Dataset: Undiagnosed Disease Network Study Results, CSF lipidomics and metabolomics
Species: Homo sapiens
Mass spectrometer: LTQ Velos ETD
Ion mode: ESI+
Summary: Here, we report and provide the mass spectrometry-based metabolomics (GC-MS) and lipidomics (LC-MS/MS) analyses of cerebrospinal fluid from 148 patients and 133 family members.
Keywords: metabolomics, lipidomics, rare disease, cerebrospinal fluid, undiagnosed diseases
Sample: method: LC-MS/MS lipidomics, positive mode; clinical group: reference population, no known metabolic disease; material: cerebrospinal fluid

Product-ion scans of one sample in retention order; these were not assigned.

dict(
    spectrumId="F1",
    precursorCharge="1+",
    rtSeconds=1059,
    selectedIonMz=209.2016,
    data={97.067: 13, 110.100: 12, 111.070: 15, 113.130: 19, 121.134: 21, 123.139: 65, 125.110: 17, 133.156: 20, 139.100: 358, 149.022: 677, 153.174: 157, 163.182: 84, 164.154: 10, 165.161: 27, 166.209: 66, 167.146: 370, 168.085: 25, 173.190: 30, 177.153: 42, 181.168: 60, 182.198: 544, 191.126: 1000, 192.209: 128}
)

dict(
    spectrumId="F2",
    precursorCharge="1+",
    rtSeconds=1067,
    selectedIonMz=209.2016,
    data={68.955: 16, 107.123: 14, 110.132: 29, 113.118: 43, 121.143: 42, 125.105: 21, 135.119: 77, 139.130: 429, 149.014: 530, 151.043: 60, 152.178: 235, 153.157: 151, 165.207: 17, 167.004: 380, 167.893: 36, 177.191: 40, 181.058: 31, 182.216: 554, 191.177: 1000}
)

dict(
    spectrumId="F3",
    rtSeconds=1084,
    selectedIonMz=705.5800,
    data={125.000: 16, 184.074: 1000, 185.077: 263, 186.078: 116}
)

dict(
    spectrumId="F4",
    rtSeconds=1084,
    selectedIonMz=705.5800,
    data={184.014: 1000, 185.029: 287, 186.059: 117, 686.586: 31, 687.648: 111}
)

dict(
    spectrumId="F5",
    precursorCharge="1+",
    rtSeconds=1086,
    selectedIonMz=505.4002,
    data={123.141: 103, 150.944: 89, 199.176: 60, 227.230: 47, 255.181: 50, 303.225: 66, 321.391: 48, 331.195: 76, 353.245: 43, 355.199: 46, 363.299: 54, 377.004: 43, 393.333: 79, 401.425: 46, 405.208: 54, 407.273: 47, 411.328: 57, 417.144: 114, 421.136: 47, 423.056: 52, 429.423: 93, 437.097: 44, 442.817: 49, 445.370: 100, 446.340: 67, 447.278: 173, 449.538: 193, 461.514: 63, 462.437: 45, 469.382: 98, 473.397: 94, 487.375: 886, 488.262: 702, 496.722: 1000, 497.409: 588, 500.050: 106}
)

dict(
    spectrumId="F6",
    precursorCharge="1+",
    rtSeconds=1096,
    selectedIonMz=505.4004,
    data={227.156: 42, 235.131: 42, 257.152: 42, 281.181: 50, 299.098: 33, 323.284: 33, 329.127: 38, 347.147: 40, 349.350: 34, 353.311: 28, 355.091: 46, 357.205: 89, 385.443: 33, 401.113: 55, 405.227: 46, 407.107: 44, 417.401: 64, 421.035: 66, 429.339: 44, 435.420: 32, 443.385: 30, 445.361: 174, 446.267: 79, 447.267: 188, 459.282: 80, 461.060: 62, 462.370: 56, 470.256: 45, 475.094: 32, 477.440: 38, 487.376: 434, 488.233: 375, 491.534: 43, 497.043: 1000, 500.130: 85, 505.405: 880}
)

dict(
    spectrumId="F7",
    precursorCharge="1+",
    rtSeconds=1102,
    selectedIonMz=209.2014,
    data={69.032: 11, 81.081: 13, 83.053: 36, 113.038: 33, 121.024: 36, 123.166: 24, 124.106: 83, 137.070: 15, 138.093: 18, 139.100: 223, 149.003: 493, 149.903: 11, 151.083: 78, 152.175: 317, 153.176: 137, 163.155: 57, 165.138: 11, 166.216: 77, 167.111: 449, 168.108: 26, 177.100: 13, 181.071: 25, 182.211: 579, 191.081: 950, 209.198: 1000}
)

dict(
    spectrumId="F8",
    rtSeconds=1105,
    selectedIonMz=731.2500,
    data={125.000: 19, 184.074: 1000, 185.077: 133, 237.080: 105, 238.080: 32}
)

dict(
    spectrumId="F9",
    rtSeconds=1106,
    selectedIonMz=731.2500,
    data={184.031: 386, 185.025: 71, 237.061: 76, 238.051: 38, 311.050: 10, 681.179: 114, 682.149: 1000, 712.536: 52, 713.611: 15}
)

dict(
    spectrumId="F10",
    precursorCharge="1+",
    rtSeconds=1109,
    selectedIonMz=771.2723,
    data={184.053: 33, 587.563: 43, 588.569: 20, 590.722: 19, 647.426: 12, 710.896: 72, 711.510: 1000, 712.514: 578, 713.445: 14, 715.498: 12, 728.648: 13, 753.590: 13, 754.555: 13}
)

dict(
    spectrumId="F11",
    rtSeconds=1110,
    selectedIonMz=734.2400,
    data={184.081: 625, 185.067: 104, 186.076: 15, 237.162: 45, 238.040: 19, 239.153: 43, 240.089: 12, 683.356: 29, 684.359: 95, 685.217: 1000}
)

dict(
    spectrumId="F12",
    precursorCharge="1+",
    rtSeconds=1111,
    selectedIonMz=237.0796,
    data={95.075: 33, 104.130: 471, 113.026: 48, 125.099: 39, 127.104: 70, 138.182: 148, 138.943: 68, 163.139: 73, 167.215: 55, 175.206: 38, 177.177: 239, 179.169: 228, 181.157: 59, 195.131: 188, 201.162: 161, 204.939: 90, 218.255: 213, 219.170: 1000, 220.087: 213}
)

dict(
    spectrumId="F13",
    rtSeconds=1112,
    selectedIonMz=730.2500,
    data={184.065: 146, 237.043: 103, 311.157: 18, 385.098: 13, 445.076: 11, 680.277: 54, 681.155: 1000, 711.580: 15}
)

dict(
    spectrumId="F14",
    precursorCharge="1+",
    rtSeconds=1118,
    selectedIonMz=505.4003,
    data={223.103: 50, 277.218: 52, 280.943: 77, 282.051: 94, 283.064: 193, 299.236: 53, 301.045: 50, 318.965: 69, 335.284: 60, 343.194: 57, 347.397: 50, 398.283: 57, 401.159: 52, 405.191: 64, 410.792: 214, 411.465: 64, 414.685: 51, 417.156: 163, 431.272: 94, 443.222: 71, 445.205: 334, 446.140: 54, 447.250: 170, 461.119: 88, 469.351: 80, 470.344: 112, 475.566: 90, 483.590: 105, 487.248: 981, 488.232: 615, 488.986: 126, 496.260: 89, 496.906: 1000, 497.509: 244, 499.661: 110, 500.325: 52}
)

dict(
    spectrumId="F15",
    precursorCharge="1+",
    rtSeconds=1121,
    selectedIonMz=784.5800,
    data={184.073: 1000, 185.035: 248, 186.071: 92, 725.581: 25, 766.324: 11, 767.432: 15, 784.570: 108}
)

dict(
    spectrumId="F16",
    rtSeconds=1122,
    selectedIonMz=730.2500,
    data={184.080: 1000, 184.992: 35, 237.065: 26, 681.177: 263, 711.655: 117, 712.665: 64, 713.625: 15}
)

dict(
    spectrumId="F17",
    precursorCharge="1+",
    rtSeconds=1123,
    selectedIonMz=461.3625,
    data={83.082: 76, 85.099: 425, 99.083: 372, 141.099: 755, 149.091: 101, 155.116: 582, 167.123: 23, 233.205: 10, 255.163: 21, 289.064: 1000, 289.748: 14, 301.680: 19, 303.112: 851, 307.198: 333, 321.224: 257, 329.221: 21, 341.291: 12, 373.298: 12, 387.217: 14, 401.476: 22, 402.994: 29, 405.284: 20, 425.285: 16, 431.352: 17, 433.515: 11, 443.451: 84, 444.282: 41, 452.833: 68}
)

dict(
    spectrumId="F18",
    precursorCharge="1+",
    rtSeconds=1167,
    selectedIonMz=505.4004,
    data={123.141: 28, 153.065: 28, 309.186: 35, 319.172: 22, 337.158: 25, 345.284: 37, 367.190: 28, 374.305: 25, 384.194: 29, 389.340: 22, 404.208: 21, 406.444: 47, 407.244: 55, 420.092: 62, 420.871: 43, 421.513: 24, 425.683: 27, 429.313: 33, 443.261: 38, 445.116: 93, 446.004: 34, 447.209: 74, 449.535: 39, 461.355: 52, 463.267: 49, 469.275: 76, 470.231: 92, 473.578: 60, 477.376: 28, 487.343: 497, 488.309: 455, 489.269: 34, 496.791: 519, 497.440: 115, 499.521: 33, 505.407: 1000}
)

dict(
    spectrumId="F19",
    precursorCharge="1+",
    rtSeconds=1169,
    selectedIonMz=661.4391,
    data={437.190: 20, 493.252: 239, 549.315: 857, 605.377: 1000, 661.440: 481}
)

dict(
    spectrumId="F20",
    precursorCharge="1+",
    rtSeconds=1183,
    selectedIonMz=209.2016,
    data={69.059: 24, 111.135: 43, 113.131: 31, 121.144: 70, 123.167: 39, 124.166: 130, 125.161: 33, 133.131: 20, 138.135: 60, 139.074: 349, 147.132: 29, 149.032: 593, 152.173: 410, 153.088: 131, 167.180: 438, 168.064: 28, 173.136: 22, 181.138: 74, 182.193: 767, 191.145: 1000, 206.238: 72}
)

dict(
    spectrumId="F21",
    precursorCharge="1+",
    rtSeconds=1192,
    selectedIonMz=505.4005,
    data={123.077: 38, 139.133: 42, 235.226: 32, 241.182: 40, 243.162: 32, 281.287: 32, 314.313: 57, 317.362: 34, 319.382: 37, 335.208: 28, 357.381: 35, 362.307: 56, 364.319: 44, 371.179: 29, 377.194: 28, 385.273: 28, 387.326: 28, 401.379: 46, 405.430: 34, 417.348: 47, 420.825: 115, 426.889: 99, 443.399: 50, 445.221: 204, 446.217: 97, 447.187: 264, 447.977: 49, 449.430: 68, 461.152: 92, 463.123: 41, 469.329: 129, 470.420: 60, 472.983: 30, 487.363: 605, 488.344: 433, 497.034: 1000}
)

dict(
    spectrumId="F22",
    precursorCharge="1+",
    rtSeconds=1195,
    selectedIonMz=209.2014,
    data={108.009: 14, 110.150: 19, 113.012: 25, 123.124: 60, 135.019: 67, 137.146: 16, 149.014: 432, 151.170: 82, 152.129: 311, 153.130: 115, 166.121: 81, 167.076: 452, 168.062: 23, 181.170: 41, 182.213: 590, 191.097: 1000, 206.228: 16}
)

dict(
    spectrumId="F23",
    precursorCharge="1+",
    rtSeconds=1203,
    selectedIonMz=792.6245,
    data={104.107: 213, 125.000: 32, 184.074: 1000, 224.187: 12, 240.842: 12, 258.110: 13, 262.254: 72, 315.799: 11, 419.256: 18, 419.959: 12, 478.331: 131, 609.505: 11, 651.539: 42, 774.583: 50}
)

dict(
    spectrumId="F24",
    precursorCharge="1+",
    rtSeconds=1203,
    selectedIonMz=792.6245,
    data={184.035: 181, 262.177: 26, 478.410: 324, 479.222: 39, 536.249: 12, 554.607: 26, 612.604: 145, 614.727: 20, 630.655: 33, 639.199: 24, 651.584: 477, 664.106: 143, 732.642: 22, 733.563: 135, 734.592: 198, 749.560: 13, 756.807: 35, 757.568: 14, 762.681: 35, 763.628: 14, 772.861: 12, 774.629: 1000, 783.740: 13}
)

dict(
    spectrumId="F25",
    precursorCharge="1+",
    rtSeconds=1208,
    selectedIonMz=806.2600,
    data={163.061: 29, 223.065: 22, 237.080: 1000, 238.081: 282, 239.076: 270, 311.099: 56, 312.100: 28, 313.096: 35}
)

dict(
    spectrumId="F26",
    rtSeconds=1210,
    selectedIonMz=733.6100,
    data={125.000: 21, 184.074: 1000, 185.077: 251, 186.078: 102}
)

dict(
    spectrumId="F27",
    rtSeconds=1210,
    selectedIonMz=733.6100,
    data={184.034: 1000, 185.049: 222, 186.064: 75, 714.597: 44, 715.599: 137}
)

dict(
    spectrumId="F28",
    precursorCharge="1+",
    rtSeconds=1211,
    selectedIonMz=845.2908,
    data={184.190: 43, 194.943: 49, 478.456: 414, 479.453: 162, 487.266: 39, 504.347: 1000, 505.483: 180, 506.495: 53, 561.288: 53, 562.445: 147, 565.668: 35, 578.503: 50, 587.451: 87, 588.492: 187, 631.508: 57, 653.399: 41, 704.654: 47, 731.684: 44, 752.999: 40, 759.875: 79, 760.748: 436, 767.835: 43, 774.673: 659, 782.672: 53, 784.086: 100, 784.752: 769, 785.737: 433, 786.688: 247, 787.681: 62, 798.484: 49, 807.054: 64, 810.583: 65, 814.751: 101, 815.380: 149, 827.159: 34, 827.805: 62}
)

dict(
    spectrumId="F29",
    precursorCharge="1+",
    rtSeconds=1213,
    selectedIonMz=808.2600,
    data={97.876: 16, 121.854: 17, 146.982: 29, 163.060: 42, 184.074: 31, 223.065: 22, 237.080: 1000, 238.080: 472, 239.076: 717, 240.077: 122, 241.074: 64, 264.270: 31, 265.272: 21, 277.333: 20, 290.345: 15, 311.098: 38, 312.100: 23, 313.095: 48, 327.360: 19, 330.937: 15, 341.254: 17, 364.273: 16, 376.433: 17, 390.046: 18, 477.853: 16, 603.555: 25, 625.517: 26, 630.216: 18, 676.810: 15, 699.711: 20, 731.861: 17, 757.483: 19, 787.155: 15}
)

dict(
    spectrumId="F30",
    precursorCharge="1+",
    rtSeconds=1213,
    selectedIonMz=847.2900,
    data={177.119: 210, 184.148: 549, 386.179: 107, 397.488: 124, 478.375: 248, 479.301: 105, 480.508: 120, 481.581: 133, 504.409: 219, 505.406: 255, 529.277: 189, 541.807: 167, 543.444: 145, 549.319: 241, 564.382: 137, 568.534: 169, 574.617: 125, 577.651: 457, 579.700: 257, 588.159: 132, 589.896: 216, 645.657: 221, 663.556: 115, 719.110: 126, 753.773: 427, 761.141: 176, 762.820: 651, 772.850: 484, 775.740: 184, 776.790: 222, 787.577: 1000, 791.752: 116, 799.784: 179, 817.550: 385, 830.000: 210, 836.523: 247}
)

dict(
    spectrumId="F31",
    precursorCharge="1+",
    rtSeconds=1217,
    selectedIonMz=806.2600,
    data={163.060: 32, 184.074: 25, 207.071: 17, 223.065: 24, 225.043: 17, 237.055: 11, 237.080: 1000, 238.080: 238, 239.076: 263, 264.269: 37, 311.098: 46, 312.102: 10, 313.096: 23, 357.069: 10, 664.287: 11, 672.785: 11, 760.344: 10}
)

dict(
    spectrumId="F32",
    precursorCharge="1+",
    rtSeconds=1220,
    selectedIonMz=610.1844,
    data={147.066: 43, 149.045: 141, 167.056: 14, 221.085: 313, 225.044: 20, 239.096: 84, 267.000: 117, 281.052: 196, 285.010: 214, 299.062: 126, 326.967: 29, 341.018: 14, 344.977: 33, 355.071: 1000, 400.986: 156, 415.038: 105, 418.996: 41, 489.057: 23}
)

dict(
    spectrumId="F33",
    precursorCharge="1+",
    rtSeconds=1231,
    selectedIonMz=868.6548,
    data={91.105: 91, 104.107: 220, 118.038: 123, 131.864: 90, 132.919: 105, 146.855: 101, 146.982: 1000, 181.226: 97, 291.274: 112, 407.766: 121, 461.328: 97, 461.346: 99, 504.347: 723, 506.362: 410, 526.330: 720, 537.966: 112, 578.508: 252, 586.329: 180, 600.505: 600, 603.536: 274, 624.635: 101, 625.521: 514, 627.511: 155, 671.219: 118, 724.495: 341, 744.297: 105, 749.506: 292, 783.571: 330, 808.587: 261}
)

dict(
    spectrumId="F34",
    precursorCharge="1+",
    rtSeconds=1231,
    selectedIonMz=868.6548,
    data={255.309: 10, 266.047: 9, 464.517: 8, 504.479: 86, 506.423: 43, 526.342: 107, 530.567: 12, 584.366: 13, 586.482: 34, 587.526: 23, 685.587: 19, 770.485: 12, 783.632: 491, 794.507: 12, 808.636: 367, 809.693: 144, 810.695: 398, 817.703: 7, 818.731: 13, 819.374: 38, 824.650: 11, 830.130: 11, 830.833: 10, 832.653: 54, 833.832: 20, 834.937: 12, 835.699: 8, 838.954: 10, 840.890: 7, 848.563: 13, 849.697: 16, 850.678: 32, 851.665: 44, 853.946: 10, 856.477: 8, 868.653: 1000}
)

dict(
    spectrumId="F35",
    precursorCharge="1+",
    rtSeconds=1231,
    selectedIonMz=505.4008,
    data={163.016: 285, 247.280: 150, 252.244: 184, 446.277: 233, 447.288: 1000, 486.230: 192, 490.720: 182}
)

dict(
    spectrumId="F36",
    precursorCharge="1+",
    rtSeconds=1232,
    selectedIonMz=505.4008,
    data={133.162: 22, 135.065: 22, 149.095: 35, 221.203: 34, 251.843: 23, 255.265: 24, 283.132: 28, 310.311: 31, 323.173: 53, 331.733: 35, 332.698: 41, 338.205: 23, 360.938: 36, 363.857: 30, 375.325: 31, 417.357: 46, 421.276: 56, 424.948: 71, 425.721: 27, 428.326: 26, 429.400: 23, 431.325: 51, 445.335: 132, 447.236: 848, 449.477: 223, 459.507: 28, 461.416: 35, 469.354: 24, 472.706: 22, 473.529: 38, 477.316: 27, 484.159: 33, 486.682: 74, 487.412: 517, 488.310: 527, 497.126: 1000}
)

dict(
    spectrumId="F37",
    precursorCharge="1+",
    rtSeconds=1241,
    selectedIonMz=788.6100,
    data={125.000: 41, 184.074: 1000, 185.077: 244, 186.078: 104}
)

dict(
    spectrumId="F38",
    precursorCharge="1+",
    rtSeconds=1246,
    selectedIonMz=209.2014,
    data={95.089: 12, 99.096: 17, 100.139: 80, 109.106: 15, 121.143: 17, 124.111: 96, 137.131: 11, 138.174: 24, 149.049: 421, 152.113: 299, 153.187: 90, 163.200: 70, 165.174: 15, 167.181: 291, 168.042: 24, 177.161: 30, 182.197: 569, 191.086: 794, 206.233: 12, 209.201: 1000}
)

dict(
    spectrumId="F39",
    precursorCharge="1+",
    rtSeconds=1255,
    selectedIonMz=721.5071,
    data={184.114: 291, 184.988: 154, 255.260: 172, 258.019: 147, 283.353: 621, 298.372: 144, 299.301: 121, 361.399: 170, 409.473: 123, 433.465: 169, 437.059: 151, 445.096: 139, 489.307: 227, 521.561: 155, 536.156: 141, 539.018: 163, 563.444: 127, 591.268: 129, 596.749: 164, 597.691: 152, 603.604: 142, 607.263: 147, 621.444: 206, 631.478: 198, 636.168: 355, 637.324: 161, 661.429: 764, 663.547: 472, 669.787: 169, 675.523: 288, 676.981: 184, 683.640: 198, 691.650: 167, 702.946: 252, 703.751: 1000, 704.697: 672}
)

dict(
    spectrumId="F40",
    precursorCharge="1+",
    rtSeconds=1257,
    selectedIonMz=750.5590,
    data={125.000: 31, 184.074: 1000, 185.077: 221, 186.078: 67, 317.846: 17, 402.127: 14, 425.361: 15, 432.731: 16, 439.161: 20, 495.253: 35, 551.330: 27, 607.391: 25}
)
